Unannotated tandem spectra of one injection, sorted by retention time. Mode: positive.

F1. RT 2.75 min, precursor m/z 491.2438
104.0530:31 116.0727:32 120.0852:60 124.0516:11 130.0501:10 138.0861:8 147.0812:11 148.0645:7 169.0905:10 173.1090:9 181.1007:9 184.0704:8 185.1096:9 198.1220:11 200.1049:8 201.1062:88 202.1118:9 217.1322:64 218.1349:11 221.1578:9 226.1240:17 229.1042:48 230.1151:17 231.1065:10 237.1828:11 244.1539:9 245.1319:100 246.1382:25 263.1429:59 264.1551:10 305.1180:9 328.1702:23 376.1654:53 377.1687:30 473.1986:8 479.3749:14

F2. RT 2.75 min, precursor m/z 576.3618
86.0991:6 110.0732:38 116.0746:9 127.0726:7 138.0685:9 154.0754:6 155.0915:6 166.0623:7 169.8289:9 178.1338:40 179.1401:13 183.1514:42 184.1569:10 193.1327:6 206.1310:6 211.1434:75 212.1448:13 213.1359:8 215.0861:5 223.1564:100 224.1610:14 229.1525:35 244.1419:7 251.1517:85 252.1484:21 307.1442:7 309.2255:6 326.2074:45 327.2003:6 328.1926:6 354.1723:5 357.8525:5 418.6569:6 439.2974:6 455.2770:6 462.1438:5

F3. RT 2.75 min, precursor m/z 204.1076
89.0393:8 116.0563:5 120.0451:5 129.0417:7 130.0668:9 144.0436:9 146.0626:5 158.0622:15 159.0703:100 160.0734:44 161.0503:10 162.0569:23 168.0808:6 172.0802:33 173.0899:10 175.0578:15 176.0736:10 177.0221:6 185.0836:7 186.0951:10 188.0699:12 202.1252:29 204.1095:27

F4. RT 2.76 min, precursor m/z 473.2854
70.0699:9 109.0717:4 110.0658:3 120.0870:4 121.0879:3 142.0919:4 148.0645:3 149.0200:3 151.0499:4 162.0538:4 165.1109:3 183.1506:9 199.1122:6 211.1501:3 215.0861:3 216.1505:4 217.1355:24 226.1240:3 228.1361:3 229.1569:100 230.1614:13 245.1279:11 246.0599:3 248.0536:4 260.0307:3 260.1190:4 263.1381:12 297.1946:3 310.1341:4 326.1519:5 360.1754:4 363.1290:3 376.2223:6 377.1997:4 415.0780:3 458.9975:3

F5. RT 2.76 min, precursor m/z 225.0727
96.0414:4 115.0560:5 119.0485:4 125.0403:4 128.0525:4 129.0417:4 131.9102:5 152.0503:13 153.0523:5 170.0589:16 171.0605:3 178.0583:4 179.0618:100 180.0655:18 181.0647:5 182.0868:3 187.0311:5 190.0418:4 197.0715:10 198.0143:6 207.0613:28 208.0545:9 221.1104:3

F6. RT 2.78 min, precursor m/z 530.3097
70.0677:7 120.0828:8 127.0896:18 155.0833:32 156.0881:4 183.1513:3 217.1342:12 218.1359:2 229.1568:100 230.1605:14 231.1575:2 245.1315:7 284.1381:6 286.1788:21 287.1805:3 302.1548:4 371.2171:2 376.2242:3 383.2297:17 384.2304:2

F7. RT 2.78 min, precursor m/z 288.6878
70.0683:11 83.0628:6 86.0990:6 94.0515:4 95.0641:4 107.0574:4 110.0746:100 111.0732:7 116.0740:13 119.0554:3 123.0572:4 124.0586:3 126.0973:3 150.1112:3 158.0577:3 162.1349:3 166.1122:4 167.1647:4 170.1030:3 173.0754:4 178.1353:55 179.1361:7 183.0858:3 183.1513:5 193.1346:3 204.1421:3 206.1292:15 207.1493:3 223.1577:39 224.1570:17 234.1225:6 235.1354:3 251.1483:20 252.1557:7 268.1408:4 286.1828:3

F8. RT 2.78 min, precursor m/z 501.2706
70.0683:51 136.0746:25 155.0812:37 156.0855:12 183.1488:36 184.0769:25 185.1615:17 204.1330:23 213.0863:39 217.1382:30 218.1341:13 219.1203:11 229.0947:45 230.1169:100 231.1156:22 233.1241:41 240.1684:13 241.1848:14 245.1360:16 252.1364:13 261.1230:37 268.1769:11 273.1742:10 301.1939:26 311.1162:11 318.1493:14 328.1645:12 329.1887:21 337.2265:52 362.2033:10 365.2222:15 366.1921:12 408.1866:17 415.2124:12 448.2184:12 484.2841:12

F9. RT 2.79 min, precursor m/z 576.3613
93.0467:7 110.0705:15 116.0768:8 139.0690:7 147.1197:6 173.1257:6 178.1369:40 179.1400:8 182.0523:8 183.1512:39 197.1272:7 211.1446:62 212.1468:8 217.1286:10 223.1569:69 224.1633:14 229.1542:31 230.1605:7 234.1297:12 244.1437:6 250.1019:6 251.1506:100 252.1485:16 297.2274:7 326.2063:64 327.2086:10 328.2076:9 342.1836:7 348.2064:9 376.2115:7 379.6618:7 392.2084:7 433.2929:7 438.2213:6 439.2894:7 461.2886:12

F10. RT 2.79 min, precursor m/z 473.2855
70.0616:4 86.0990:3 120.0819:8 121.0878:4 132.1078:7 133.1060:4 152.1406:4 168.1055:2 183.1519:5 184.1530:3 185.0835:3 195.1099:3 205.1177:3 211.1488:4 212.0864:3 215.1420:3 217.1350:29 218.1355:4 229.1557:100 230.1585:17 238.1259:4 245.1285:10 246.0565:3 247.0506:10 249.1489:3 250.0955:3 258.0915:4 259.1473:4 260.1744:3 267.2231:4 298.2282:3 326.2136:4 347.6765:3 360.1953:3 376.2194:3 386.2227:4

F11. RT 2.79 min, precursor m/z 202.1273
92.0656:6 94.0639:7 104.0518:7 117.0575:5 120.0450:5 130.0645:7 154.1204:6 158.0622:13 159.0700:100 160.0738:44 161.0786:7 172.9664:4 179.0632:5 184.0744:6

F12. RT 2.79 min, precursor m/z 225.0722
101.9495:7 120.0380:4 124.0231:5 125.0402:6 150.0331:6 152.0522:26 153.0490:19 154.0571:4 159.0735:4 170.0568:5 171.0520:4 176.1073:6 179.0615:100 180.0611:16 181.0764:11 196.0877:5 197.0699:8 198.0680:6 207.0560:21 208.0601:7 209.0619:5 212.0493:5 225.0721:11

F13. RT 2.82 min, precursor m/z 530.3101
70.0674:4 120.0835:4 127.0888:22 155.0831:25 156.0851:2 183.1506:3 217.1351:3 229.1567:100 230.1604:10 245.1327:2 274.1583:3 284.1412:6 302.1508:6 376.2253:4

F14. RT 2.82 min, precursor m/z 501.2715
70.0669:20 115.0901:8 127.0945:5 133.0616:7 136.0781:25 155.0833:36 183.1497:26 184.1564:9 188.1132:5 204.1394:12 211.1409:5 212.1066:6 213.0881:35 215.1371:5 217.1373:17 229.1020:8 230.1147:100 231.1136:9 233.1299:21 240.1714:15 245.1274:15 252.1382:19 261.1258:22 269.1661:6 290.1558:8 301.1899:20 302.1514:6 329.1796:8 337.2260:36 365.2202:11 387.2023:9 390.1728:11 399.2007:9 408.1893:5 415.1982:5 476.2580:6

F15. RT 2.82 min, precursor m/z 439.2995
70.0674:15 86.0950:20 107.0443:7 110.0724:6 116.0686:8 120.0840:8 136.0712:15 155.1587:7 170.0532:7 179.0547:7 181.0990:7 183.1468:32 211.1417:29 216.0968:7 217.1287:7 221.1008:7 226.1483:7 229.1555:100 230.1545:11 231.1645:14 243.1136:7 245.1256:7 246.1564:7 250.1157:7 269.1647:7 275.1373:8 280.1986:7 308.2029:10 318.1322:8 324.2386:6 326.2122:64 327.2126:13 333.1416:7 346.9875:6 369.2029:6 373.2253:7

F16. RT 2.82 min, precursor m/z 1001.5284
120.0861:8 136.0750:7 155.0873:17 183.0772:10 183.1497:32 211.1526:9 217.1310:13 229.1558:20 230.1136:75 233.1301:24 240.1699:26 245.1293:10 252.1359:40 253.1378:15 261.1244:35 262.1245:9 268.1695:9 302.1493:12 337.2232:94 338.2279:22 365.2181:100 366.2172:25 390.1756:12 399.1990:10 408.1864:8 434.2792:11 440.2372:8 462.2620:10 476.2538:9 512.2936:11 562.2653:10 594.3262:94 595.3243:30 741.3895:11 744.4006:10 772.3945:16

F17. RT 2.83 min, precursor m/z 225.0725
45.0702:3 117.0609:6 119.0206:3 128.0516:3 149.0199:3 151.0420:2 152.0499:11 153.0470:11 153.1408:3 154.0492:3 170.0532:4 171.0622:6 178.0327:5 179.0605:100 180.0630:15 181.0904:3 184.0790:3 184.9708:3 197.0677:9 207.0579:40 208.0641:6 218.7754:4

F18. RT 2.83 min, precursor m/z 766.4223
120.0820:3 127.0891:9 136.0732:3 155.0830:13 156.0911:3 183.1492:6 217.1382:4 229.1565:100 230.1509:9 231.1251:2 233.1300:4 240.1708:3 245.1272:3 252.1340:7 261.1267:2 269.1593:2 274.1567:4 284.1389:2 302.1540:8 303.1577:2 337.2265:10 338.2361:4 365.2230:8 376.2231:6 399.2047:7 440.2396:3 512.2820:3 530.2994:14 531.3025:4 577.3024:3 594.3301:7 595.3173:3

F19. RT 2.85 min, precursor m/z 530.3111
70.0679:4 120.0838:3 127.0891:25 155.0829:29 156.0876:3 183.1508:3 217.1355:5 229.1571:100 230.1597:13 245.1287:2 274.1566:4 284.1403:8 302.1546:4 376.2248:3

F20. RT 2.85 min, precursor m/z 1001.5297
155.0849:17 183.1476:33 184.1568:8 211.1414:14 217.1317:11 229.1544:17 230.1147:66 233.1321:17 240.1789:12 245.1297:17 252.1340:26 261.1262:25 269.1664:13 302.1473:8 337.2233:100 338.2328:12 365.2223:75 366.2219:19 387.2001:9 390.1877:10 399.1923:12 408.1913:15 440.2499:7 476.2522:11 485.3943:6 497.2621:9 505.2404:10 512.2912:10 528.2786:10 562.2612:12 577.2934:7 594.3241:67 595.3302:25 744.4230:12 772.4044:21 1001.5183:38

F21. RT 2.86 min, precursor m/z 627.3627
120.0799:9 127.0889:13 147.0810:9 155.0842:21 183.1503:15 211.1406:14 217.1354:19 226.1142:10 229.1523:100 230.1601:17 239.1203:8 245.1283:20 270.1501:17 286.1780:20 297.0625:9 298.1621:8 312.1914:8 337.2236:15 338.2280:8 342.1754:8 357.2013:10 365.2202:34 383.2320:91 384.2363:14 408.7130:9 410.0543:12 417.1968:8 430.6750:8 456.2428:8 480.2794:22 484.2964:20 512.2985:10 521.1368:9 530.3046:20 601.1722:8 627.3542:24

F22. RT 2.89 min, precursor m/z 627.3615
120.0797:8 155.0850:36 183.1519:17 195.1006:8 217.1376:33 218.1438:13 224.1342:11 229.1565:100 230.1604:11 244.1347:9 245.1169:16 247.0401:11 252.1318:10 252.2670:10 257.1294:11 259.0992:8 268.1674:18 270.1443:10 285.1649:10 286.1731:27 326.2134:8 337.2207:10 360.1946:12 365.2249:18 371.2135:8 383.2273:60 476.1554:8 484.2878:10 485.3092:9 494.2526:8 498.7122:9 512.2886:11 513.3149:11 518.2879:7 527.1921:11 530.2897:13

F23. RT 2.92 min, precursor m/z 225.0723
120.0448:3 146.0545:3 152.0531:5 153.0488:6 154.0489:3 159.0812:2 170.0608:4 171.0542:8 177.0386:2 179.0617:100 180.0663:16 181.0814:7 182.0777:2 197.1716:3 207.0571:37 208.0615:11

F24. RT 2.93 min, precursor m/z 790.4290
127.0931:8 130.0425:5 136.0821:8 155.0839:22 162.0534:6 169.1315:5 217.1343:11 229.1569:72 230.1573:6 231.1084:5 233.1319:30 240.1757:6 245.1335:9 246.1211:5 261.1259:25 270.1480:8 286.1791:39 286.2746:5 290.1377:5 337.2202:5 361.1266:5 365.2324:7 383.2309:100 384.2332:24 385.2479:7 390.1846:10 408.1848:20 409.1999:13 477.2445:10 505.2436:6 506.2309:5 530.2988:32 531.2922:6 562.2697:13 627.3461:18 630.2551:6

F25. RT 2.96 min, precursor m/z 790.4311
120.0830:3 136.0773:8 155.0839:6 217.1339:7 229.1550:44 230.1622:4 233.1301:13 245.1314:8 261.1257:14 262.1281:6 286.1764:30 287.1838:2 337.2261:3 365.2191:4 381.1949:2 383.2313:100 384.2337:14 390.1754:5 391.1917:2 408.1935:8 417.2097:2 505.2525:2 530.2990:9 531.3081:3 534.2601:2 544.2465:3 562.2756:6 627.3580:3

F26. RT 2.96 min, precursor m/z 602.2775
70.0692:12 116.0698:18 120.0798:5 167.0821:17 168.0888:6 183.1460:6 184.1133:7 212.1140:6 213.1178:5 215.0921:11 217.1346:100 218.1347:17 225.1279:5 229.1472:8 231.1352:4 243.0839:11 245.1289:41 246.1382:5 257.0887:10 263.1409:12 298.1179:5 327.1997:5 340.1293:45 341.1363:9 342.1420:5 344.1670:4 360.1927:13 384.6830:8 393.2564:5 422.6696:8 432.3960:9 447.2469:5 452.7500:8 473.2671:5 515.2454:4 586.3547:5

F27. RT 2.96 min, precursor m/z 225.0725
102.0331:3 113.0342:2 130.0353:3 146.0656:2 152.0502:6 153.0459:3 169.0819:3 170.0639:4 171.0574:6 178.0580:3 179.0605:100 180.0635:11 181.0773:7 196.0888:6 197.0695:6 207.0546:30 208.0626:6

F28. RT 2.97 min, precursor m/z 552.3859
70.0692:5 86.0989:5 125.0614:4 137.0542:4 162.1104:4 183.1476:16 185.1613:5 205.1357:6 211.1470:35 212.1535:4 213.0899:4 217.1190:4 229.1551:100 230.1469:5 245.1305:4 253.1386:4 256.1697:4 263.1436:4 287.1815:4 290.0077:4 306.2225:4 322.1837:4 324.2393:10 325.6910:4 328.1920:4 330.1464:4 337.2139:5 338.2213:4 344.0369:4 358.1292:6 365.2289:8 371.1278:4 423.1022:5 438.1541:4 439.3330:4 515.7519:4

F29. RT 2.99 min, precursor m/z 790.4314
120.0826:9 127.0912:3 136.0786:9 155.0836:11 183.1508:4 217.1372:6 229.1561:76 230.1557:10 233.1316:19 240.1762:3 245.1273:7 246.1302:2 252.1379:4 261.1235:31 262.1276:6 270.1454:4 286.1797:36 287.1718:7 302.1580:2 337.2218:5 363.1651:3 365.2182:2 383.2296:100 384.2287:18 385.2375:6 390.1751:4 391.1656:3 408.1924:12 409.1913:3 505.2382:3 530.2930:11 531.3044:8 562.2745:5 563.2800:2 627.3567:4 628.3488:3

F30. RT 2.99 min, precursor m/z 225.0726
130.0402:3 146.0624:6 152.0479:11 153.0524:3 159.0646:3 170.0804:4 176.0650:3 178.0691:4 178.9631:3 179.0604:100 180.0659:33 181.0760:7 182.0820:3 197.0709:6 198.0776:3 207.0574:49 208.0611:9 209.0711:2

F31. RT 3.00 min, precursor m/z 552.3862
70.0704:8 71.0705:3 86.1010:9 98.0665:5 150.0800:3 167.1564:3 183.1527:19 190.0856:3 211.1448:77 212.1510:7 226.1621:3 227.1743:2 229.1563:100 230.1581:13 235.1424:2 237.9587:2 245.1207:3 255.1750:3 293.1644:2 296.2282:5 308.1637:4 310.1562:4 324.2317:5 325.2429:3 330.1699:3 337.0270:2 341.1350:4 342.0775:3 342.2417:7 348.1758:3 363.1651:3 365.2087:3 366.2204:3 439.2894:5 508.2526:3 530.7553:3

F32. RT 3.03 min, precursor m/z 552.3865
70.0695:9 86.0989:7 98.0650:3 147.0826:2 155.1585:3 183.1505:24 184.1551:6 193.0891:3 195.1096:3 211.1433:63 212.1473:7 215.1044:3 228.0863:2 229.1565:100 230.1596:21 237.1234:3 244.1335:4 247.1404:2 295.1537:2 296.2169:3 306.2171:3 322.1805:3 324.2250:7 337.2255:5 342.2374:6 343.2482:5 345.6703:3 380.1334:2 398.2142:2 421.2884:6 439.2827:3 440.2952:2 550.2405:2

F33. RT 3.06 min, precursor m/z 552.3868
70.0671:7 86.0989:3 115.0900:2 160.1120:3 181.0644:3 183.1491:42 184.1514:4 185.1613:2 193.1304:4 199.1801:3 211.1453:46 212.1454:8 213.0806:2 213.1509:5 215.1044:3 217.0909:2 225.0742:3 229.1555:100 230.1656:14 266.1091:3 267.1603:3 278.2268:3 293.1423:2 296.2279:9 297.2381:4 301.1521:3 306.2283:3 308.2058:2 309.1913:3 324.2325:8 330.6678:3 342.2567:2 366.2079:4 412.1606:2 421.2787:4 422.2897:4

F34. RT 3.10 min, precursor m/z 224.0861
95.0494:3 99.0299:2 146.0549:2 150.0333:3 152.0524:9 153.0542:3 167.1237:2 170.0630:2 171.0548:8 178.0292:3 179.0629:100 180.0701:10 181.0777:3 188.0874:3 197.0702:4 207.0566:37 208.0597:13

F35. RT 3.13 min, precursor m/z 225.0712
92.0454:3 101.9494:3 120.0505:3 128.0514:4 130.0421:4 131.0475:4 145.0626:3 150.0380:5 151.0418:3 152.0532:18 153.0498:6 154.0490:5 170.0637:6 171.0569:3 178.0340:56 179.0614:100 180.0653:15 181.0634:6 181.8199:2 182.0822:2 196.0764:3 197.0716:8 207.0570:83 207.8652:3 208.0578:9 225.0679:14

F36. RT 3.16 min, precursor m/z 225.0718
78.0353:3 86.9942:4 95.0554:2 120.0463:7 121.0665:3 128.0586:2 140.0476:4 143.9897:5 150.0407:2 152.0497:8 153.0480:14 154.0568:4 159.0686:4 162.9635:3 170.0612:10 171.0524:8 177.0217:3 177.0896:3 178.0330:15 178.9482:2 179.0610:100 180.0648:28 181.1364:2 184.0613:2 192.9875:3 197.0721:14 198.0779:3 207.0569:22 208.0590:9 212.0489:2 225.0687:8

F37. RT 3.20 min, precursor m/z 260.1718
95.0865:5 104.0542:3 131.0768:4 133.0691:4 140.1382:3 144.0434:4 146.0638:22 147.0706:20 158.0628:10 159.0698:84 159.1537:3 160.0717:4 161.0813:3 162.0564:23 172.0765:24 174.0913:5 175.0630:100 176.0680:16 177.0727:4 178.0410:5 179.1483:4 186.0913:28 187.1005:6 188.0728:13 189.0763:8 191.8117:4 198.0953:3 200.1062:7 202.0798:3 218.1252:3 242.1557:7 243.1784:5 258.1550:8

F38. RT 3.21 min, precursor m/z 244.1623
91.0592:24 101.9494:21 104.0517:24 134.0636:20 143.0735:21 158.0637:78 159.0724:100 160.0717:46 162.0454:24 172.0761:45 173.0836:21 183.0716:21 184.0761:41 189.0761:20 214.0960:22

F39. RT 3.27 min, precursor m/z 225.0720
141.0602:2 146.0622:2 152.0480:6 153.0503:8 154.0648:2 159.0652:4 169.0072:2 172.0787:4 178.1239:2 179.0608:100 180.0620:15 197.0699:5 207.0543:48 208.0569:11 212.1110:3

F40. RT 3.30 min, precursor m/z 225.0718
129.0465:2 130.0444:4 151.0420:2 152.0528:8 153.0453:6 154.0517:3 170.0627:4 171.0584:4 179.0606:100 180.0630:16 197.0727:11 198.0770:2 207.0565:39 208.0600:11 225.0695:12

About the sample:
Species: Pseudomonas aeruginosa
MS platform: microTOF LC
Study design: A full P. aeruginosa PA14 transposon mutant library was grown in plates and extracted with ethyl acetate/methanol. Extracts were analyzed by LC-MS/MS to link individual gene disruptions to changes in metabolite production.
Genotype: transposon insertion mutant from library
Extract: ethyl acetate/methanol
Strain: PA14
Study: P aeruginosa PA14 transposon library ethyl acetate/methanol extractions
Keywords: proteomics
